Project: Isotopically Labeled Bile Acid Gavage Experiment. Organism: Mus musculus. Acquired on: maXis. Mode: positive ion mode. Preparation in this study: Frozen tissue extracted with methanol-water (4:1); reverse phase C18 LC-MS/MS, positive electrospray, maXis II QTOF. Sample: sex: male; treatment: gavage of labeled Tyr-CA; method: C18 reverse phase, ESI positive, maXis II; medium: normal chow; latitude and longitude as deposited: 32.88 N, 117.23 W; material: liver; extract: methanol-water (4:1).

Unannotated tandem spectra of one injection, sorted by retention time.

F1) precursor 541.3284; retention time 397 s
86.0972	4
104.1073	38
105.1086	1
146.9822	17
184.0734	4
339.2906	19
340.2936	2
441.2397	3
475.2076	2
485.2639	100
486.2665	15
487.2650	1
504.3447	3
505.3455	1
541.3286	1

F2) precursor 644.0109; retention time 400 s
95.0866	1
137.1340	1
152.0695	2
184.0737	1
188.0924	7
206.1044	2
220.0372	10
221.0425	1
250.0450	1
267.2706	1
268.0574	5
269.0695	1
285.2792	3
286.0683	4
304.0774	3
341.3056	100
342.3101	25
343.3145	4
464.8996	1
542.3187	1
560.3320	2
608.3507	1

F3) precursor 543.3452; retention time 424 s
86.0962	4
104.1074	38
105.1118	2
146.9827	18
164.9919	1
184.0724	1
341.3058	20
342.3114	3
443.2562	3
487.2803	100
488.2838	17
489.2892	1
506.3592	2

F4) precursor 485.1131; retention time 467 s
485.1104	100

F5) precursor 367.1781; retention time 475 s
105.0004	52
137.0526	75
191.0385	62
193.0857	58
227.0592	48
309.2800	100

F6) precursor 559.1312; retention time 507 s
123.0410	1
158.9669	2
184.0741	1
200.9504	1
221.1151	1
225.0580	1
226.9471	1
227.0361	1
357.0694	2
559.1310	100

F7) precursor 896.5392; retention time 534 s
86.0978	6
146.9813	16
158.9671	2
184.0740	5
200.9545	3
216.9238	2
221.0841	2
226.9502	5
310.9290	2
325.0049	6
352.9098	3
420.8977	2
478.3325	3
488.8950	3
513.2355	3
550.3299	3
551.3353	2
623.5052	8
645.4881	32
646.4930	23
647.5015	7
757.5525	2
769.4762	44
770.4767	23
771.4844	5
773.5186	2
778.5306	2
778.6190	2
806.5479	2
808.5872	2
828.5500	100
829.5587	54
830.5522	17
831.5619	6
832.5799	3
833.5875	3

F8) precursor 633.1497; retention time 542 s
123.0410	1
158.9656	1
223.0605	1
226.8798	1
226.9511	4
267.1209	1
287.0045	1
294.8671	2
299.0656	1
311.1461	1
320.2243	1
355.0662	1
357.0698	1
631.4562	2
633.1506	100

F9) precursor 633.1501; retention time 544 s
123.0416	9
158.9658	6
226.9541	21
294.8649	7
357.0722	4
362.8529	4
615.4631	4
631.3047	4
631.4479	4
631.4885	7
633.1507	100

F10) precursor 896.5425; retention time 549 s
146.9833	20
158.9643	3
164.9918	2
184.0715	8
200.9511	3
226.9510	6
325.0045	3
352.9003	6
420.8919	3
441.2380	3
478.3299	4
623.5018	4
625.5203	4
645.4869	38
646.4950	22
647.4962	7
649.5126	2
756.5503	3
769.4792	40
770.4841	23
771.4875	6
773.5116	4
774.5168	3
808.5895	5
809.5714	4
828.5518	100
829.5552	49
830.5616	22
831.5673	4
832.5749	10
833.5860	5
836.5102	5

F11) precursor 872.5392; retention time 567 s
86.0970	5
146.9829	21
158.9647	3
184.0746	2
200.9518	3
226.9533	5
313.2742	2
314.2758	2
336.9248	2
573.4899	4
598.4958	2
599.5029	7
600.5101	2
601.5095	2
603.5285	2
621.4830	33
622.4943	15
623.4902	4
624.5011	2
625.5230	5
626.5251	3
745.4808	42
746.4844	17
747.4818	6
747.5446	2
748.4930	2
749.5097	10
750.5200	3
804.5510	100
805.5560	55
806.5640	18
807.5676	4
808.5797	26
809.5893	8
810.5969	2
872.5508	1

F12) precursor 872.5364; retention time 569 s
86.0962	5
146.9821	24
200.9523	3
226.9511	6
313.2761	4
336.9210	2
478.3305	2
489.2345	2
530.8597	2
548.3078	2
599.5046	5
600.5071	6
601.5103	2
603.5333	3
621.4850	44
622.4899	18
623.4952	7
624.5011	2
625.5154	7
626.5219	2
745.4769	39
746.4802	27
747.4886	7
748.4981	1
749.5083	10
750.5089	2
751.5195	1
804.5505	100
805.5533	60
806.4649	4
806.5569	24
807.4713	3
807.5636	6
808.5811	27
809.5851	11
810.5873	2

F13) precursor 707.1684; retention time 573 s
140.0693	6
158.9634	16
164.9168	6
174.9539	8
184.0726	89
185.0762	9
197.0781	7
200.9555	43
205.1195	7
226.9529	21
242.9421	7
283.0531	5
293.1321	6
300.8992	5
336.9266	6
363.1391	6
707.1682	100

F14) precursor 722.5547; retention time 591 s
123.0442	7
158.9639	17
174.9524	7
184.0731	6
184.8894	4
200.9532	13
216.9240	18
226.9503	26
235.1347	5
242.9390	6
279.1185	4
295.1560	5
310.9261	7
311.9322	4
320.8645	4
336.9284	4
378.9127	6
578.5256	19
579.5336	5
598.4919	4
685.4313	7
719.5079	5
722.5511	100

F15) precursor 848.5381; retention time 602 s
86.0961	3
90.9759	1
146.9813	25
147.9846	1
158.9628	1
184.0742	6
195.1004	1
197.0797	1
200.9524	4
216.9216	3
226.9501	7
237.1093	1
263.2369	1
310.9282	1
336.9247	1
378.9118	2
420.8832	2
436.8717	1
441.2403	1
465.2400	1
575.5019	11
576.5148	4
597.4844	31
598.4886	12
599.4897	3
721.4772	43
722.4865	18
723.4908	7
724.4846	2
780.5516	100
781.5529	49
782.5570	19
783.5580	3
844.6017	1
845.0939	3
845.5801	3

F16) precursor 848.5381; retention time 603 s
86.0970	6
95.0851	1
123.0433	2
146.9824	28
147.9859	1
158.9648	1
184.0740	4
200.9518	3
216.9204	2
218.9257	1
226.9516	7
242.9385	1
310.9323	1
336.9259	1
368.8838	1
378.9120	2
446.9056	1
465.2418	3
524.3099	1
575.5021	10
576.5123	6
577.5080	1
597.4859	27
598.4896	15
599.4995	2
721.4778	37
722.4811	20
723.4878	4
724.4792	1
780.4477	2
780.5499	100
781.5527	41
782.5567	14
783.5539	2
846.5569	1
848.5428	1

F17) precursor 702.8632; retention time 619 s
90.9777	8
123.0416	2
158.9656	27
174.9526	2
179.0701	2
181.0794	4
184.0750	4
184.8943	2
193.0837	2
197.0802	2
200.9492	3
209.0792	3
216.9238	5
226.9517	100
228.9580	3
253.1080	2
255.1156	2
265.1074	3
291.9067	2
294.9382	7
297.0027	2
329.0165	2
329.1530	2
336.9365	2
362.8529	2
362.9270	14
430.9119	5
446.8961	2
643.5520	3
672.3732	2
698.9996	2
699.4929	6
699.5935	3
699.9789	2

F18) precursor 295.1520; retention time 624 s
90.9768	100
158.9640	40
163.0718	5
179.0700	48
179.1042	5
195.0968	6
221.1161	8
226.9488	10
235.0931	5
235.1300	6
237.1099	35
239.1086	5
293.1398	5
295.1509	8

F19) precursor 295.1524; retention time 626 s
90.9769	100
123.0421	8
158.9637	30
179.0691	27
195.0998	8
226.9553	4
235.0945	18
237.1096	35
295.1528	6

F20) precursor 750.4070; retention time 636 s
158.9643	2
200.9522	1
216.9229	2
218.9226	1
226.9518	5
693.3504	3
709.3805	100
710.3834	45
711.3816	48
712.3835	18
713.3817	3

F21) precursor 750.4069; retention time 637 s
158.9641	2
200.9527	2
216.9222	4
218.9177	1
226.9528	6
693.3509	3
695.3489	1
709.3804	100
710.3835	48
711.3791	52
712.3835	17
713.3873	4

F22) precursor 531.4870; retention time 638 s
80.9470	2
90.9789	9
123.0394	8
132.9880	3
135.0034	7
137.0537	3
158.9636	25
181.0855	4
190.9220	5
192.9215	4
193.0841	5
194.0859	3
200.9524	23
209.0799	4
226.9523	18
237.1101	3
326.9006	3
329.1763	3
473.3914	3
529.3287	3
529.3992	3
529.4554	5
531.4850	100

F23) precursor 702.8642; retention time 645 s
90.9771	11
123.0425	1
158.9649	25
181.0841	2
197.0806	2
200.9528	3
211.0931	2
216.9243	2
226.9519	100
227.9538	1
228.9537	1
237.1094	1
294.9376	5
362.9275	11
430.9131	6
671.3879	1

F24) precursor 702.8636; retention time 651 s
90.9771	8
158.9637	27
179.0686	1
200.9516	6
216.9210	2
221.1133	1
226.9517	100
227.9557	3
294.9378	6
295.9395	1
298.9750	1
336.9303	1
362.9253	15
363.9321	1
430.9098	4
498.8997	1
699.5748	2

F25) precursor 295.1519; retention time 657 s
90.9769	100
123.0420	4
158.9632	24
179.0676	11
226.9522	18
235.0971	3
237.1094	9
238.1135	5
293.1381	6
293.2172	3
295.1504	7

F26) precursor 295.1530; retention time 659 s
90.9770	100
117.9598	3
158.9647	46
179.0688	21
180.0732	3
195.0987	4
226.9511	12
235.0950	10
235.1380	3
237.1104	29
293.1758	3
295.1507	9

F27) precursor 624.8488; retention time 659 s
80.9475	4
82.9461	2
90.9767	14
103.0120	3
123.0432	3
137.0560	4
158.9653	25
163.0700	4
179.0643	2
181.0857	4
197.0769	3
200.9518	19
209.0742	4
216.9227	42
218.9192	15
226.9522	84
227.9572	5
251.1242	2
255.1265	3
265.1386	3
294.9399	4
311.2958	2
336.9308	4
352.8961	8
354.8941	4
362.9301	3
385.2256	3
420.8917	3
437.1845	2
455.9874	3
475.9928	2
477.9918	3
540.0051	9
558.0194	5
622.0298	100
623.0336	18

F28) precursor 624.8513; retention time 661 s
80.9481	4
90.9767	13
123.0430	2
132.9847	2
147.0017	3
149.0169	2
153.0552	2
158.9648	29
197.0775	2
200.9533	15
209.0762	2
216.9226	31
217.0488	2
218.9205	13
221.1119	2
223.0941	3
226.9524	72
237.1145	2
251.1282	2
253.1075	2
289.9447	2
294.9357	2
352.8972	7
354.8930	2
362.9202	2
415.9731	3
435.2340	2
455.9859	3
457.9985	2
475.9976	3
477.9916	4
540.0092	12
558.0163	4
622.0298	100
623.0356	11
623.3142	2

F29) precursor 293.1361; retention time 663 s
90.9769	100
132.9882	3
158.9643	39
179.0714	7
191.0690	6
195.0966	4
226.9543	9
235.0966	10
237.1101	15
291.1225	4
293.1377	5

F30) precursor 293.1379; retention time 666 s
90.9770	100
137.0593	4
158.9644	28
179.0667	13
179.1078	3
226.9514	5
235.0933	4
235.1302	3
237.1106	20
293.1353	5
